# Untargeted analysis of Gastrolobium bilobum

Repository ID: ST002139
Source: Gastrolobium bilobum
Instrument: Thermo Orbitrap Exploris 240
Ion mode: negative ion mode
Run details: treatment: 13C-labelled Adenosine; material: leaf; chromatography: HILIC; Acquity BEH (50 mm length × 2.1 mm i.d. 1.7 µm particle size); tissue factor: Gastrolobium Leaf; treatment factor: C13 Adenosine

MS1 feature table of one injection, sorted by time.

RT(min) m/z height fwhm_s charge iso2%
1.05 346.0155 8.2e4 2 - -
1.05 175.0612 5.5e5 6 - -
1.05 80.9169 1.7e5 3 - -
1.05 669.1313 1.2e5 2 - -
1.05 304.0634 8.2e4 2 - -
1.05 59.0133 7.6e4 5 - -
1.05 88.0039 6.3e4 1 - -
1.05 309.0800 3.0e5 3 - -
1.05 239.0296 1.7e5 4 - -
1.05 238.0091 1.2e5 5 - -
1.05 176.8173 1.2e5 5 - -
1.05 288.9492 8.8e4 2 - -
1.05 93.0206 1.8e5 3 - -
1.05 302.0661 1.5e5 2 - -
1.05 417.9485 1.1e5 1 - -
1.05 297.1529 9.4e4 2 - -
1.05 348.0151 8.8e4 3 - -
1.05 540.0992 8.7e4 1 - -
1.06 100.0121 3.2e5 5 - -
1.06 329.0852 2.7e5 3 - -
1.06 252.9353 2.5e5 4 - -
1.06 192.0231 2.2e5 5 - -
1.06 254.9333 2.8e5 4 - -
1.06 353.1090 1.5e5 5 - -
1.06 115.0037 1.3e5 8 - -
1.06 337.0190 1.2e5 3 - -
1.06 333.0987 1.2e5 3 - -
1.06 253.0313 1.2e5 2 - -
1.06 477.1037 5.1e5 3 1 -
1.06 174.0170 4.7e5 2 - -
1.06 134.0475 1.7e5 1 - -
1.06 337.0777 1.3e5 3 - -
1.06 71.0138 5.2e5 6 - -
1.06 228.0839 1.5e5 1 - -
1.07 313.0988 4.4e5 5 - -
1.07 101.0244 2.5e5 4 - -
1.07 83.0138 2.4e5 2 - -
1.07 386.0728 1.1e5 3 - -
1.07 147.0299 2.0e5 3 - -
1.07 86.0328 8.0e4 2 - -
